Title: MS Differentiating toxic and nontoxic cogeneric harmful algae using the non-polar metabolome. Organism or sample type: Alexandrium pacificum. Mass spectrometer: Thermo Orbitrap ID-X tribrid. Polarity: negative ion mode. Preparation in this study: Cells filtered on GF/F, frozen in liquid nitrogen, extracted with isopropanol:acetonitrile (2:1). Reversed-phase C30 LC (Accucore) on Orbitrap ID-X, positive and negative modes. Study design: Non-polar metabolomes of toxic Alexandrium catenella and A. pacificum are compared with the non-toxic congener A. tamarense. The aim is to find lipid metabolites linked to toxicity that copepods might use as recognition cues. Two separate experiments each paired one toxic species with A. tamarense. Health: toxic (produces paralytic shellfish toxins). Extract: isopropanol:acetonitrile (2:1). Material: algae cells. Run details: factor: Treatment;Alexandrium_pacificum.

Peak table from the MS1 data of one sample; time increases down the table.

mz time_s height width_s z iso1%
405.017 704 2.2e5 6 - -
373.010 704 2.2e5 9 - -
455.014 704 2.0e5 7 - -
487.020 704 1.9e5 5 - -
391.001 704 1.9e5 6 - -
355.019 704 1.7e5 6 - -
469.030 704 1.6e5 4 - -
537.018 704 1.6e5 3 - -
250.995 704 1.5e5 28 - -
583.038 704 1.5e5 5 - -
473.005 704 1.5e5 4 - -
204.989 704 1.5e5 9 - -
419.032 704 1.5e5 6 - -
242.987 704 1.3e5 6 - -
433.012 704 1.3e5 4 - -
587.013 704 1.3e5 4 - -
519.027 704 1.3e5 7 - -
501.036 704 1.3e5 6 - -
465.018 704 1.3e5 4 - -
358.994 704 1.2e5 9 - -
551.033 704 1.2e5 5 - -
547.022 704 1.2e5 5 - -
697.048 704 1.2e5 4 - -
665.042 704 1.2e5 3 - -
467.014 704 1.1e5 8 - -
615.044 704 1.1e5 3 - -
447.028 704 1.1e5 9 - -
651.026 704 1.1e5 3 - -
565.047 704 1.1e5 6 - -
611.033 704 1.1e5 4 - -
254.987 704 1.1e5 6 - -
383.014 704 1.0e5 4 - -
440.998 704 1.0e5 7 - -
669.017 704 1.0e5 3 - -
386.989 704 9.9e4 4 - -
233.005 704 9.5e4 15 - -
247.000 704 9.4e4 3 - -
401.005 704 9.3e4 11 - -
529.031 704 9.1e4 6 - -
733.029 704 9.0e4 4 - -
348.992 704 9.0e4 22 - -
483.045 704 9.0e4 6 - -
501.000 704 8.9e4 8 - -
693.036 704 8.8e4 7 - -
200.998 704 8.8e4 11 - -
351.008 704 8.8e4 4 - -
547.059 704 8.7e4 6 - -
248.996 704 8.7e4 7 - -
369.035 704 8.7e4 8 - -
515.052 704 8.6e4 6 - -
996.823 704 4.9e5 8 1 17
437.023 704 1.7e5 5 - -
1200.786 704 1.6e5 6 - -
1268.773 704 1.3e5 6 - -
218.989 704 1.2e5 6 - -
226.995 704 1.1e5 11 - -
759.368 704 9.6e4 7 - -
800.847 704 9.5e4 5 - -
963.331 704 8.6e4 6 - -
740.846 704 8.6e4 11 - -
758.866 705 2.8e5 6 1 14
690.879 705 2.1e5 6 - -
894.842 705 2.0e5 6 - -
308.998 705 1.5e5 11 - -
1064.810 706 3.2e5 7 1 23
826.854 706 2.5e5 7 - -
1336.761 706 1.4e5 5 - -
1234.779 706 1.1e5 5 - -
923.821 706 1.0e5 7 - -
1166.792 706 1.0e5 6 - -
194.989 706 9.6e4 8 - -
808.834 706 9.3e4 7 - -
180.973 706 2.9e5 9 - -
962.829 706 2.2e5 5 - -
1030.816 706 1.6e5 6 - -
1098.804 706 1.3e5 5 - -
273.017 707 9.8e4 8 - -
604.871 707 8.9e4 9 - -
397.889 708 8.7e4 6 - -
798.817 709 1.1e5 3 - -
866.804 709 9.9e4 3 - -
594.854 710 1.2e5 3 - -
662.841 710 1.1e5 4 - -
730.829 710 1.1e5 3 - -
526.868 710 1.0e5 4 - -
254.917 710 1.0e5 7 - -
934.792 710 8.6e4 4 - -
390.892 711 1.0e5 4 - -
322.904 711 1.0e5 5 - -
458.880 711 1.0e5 4 - -
159.975 711 9.7e4 7 - -
844.595 712 1.2e5 2 1 51
765.483 712 1.1e5 2 - -
200.859 715 1.1e5 5 - -
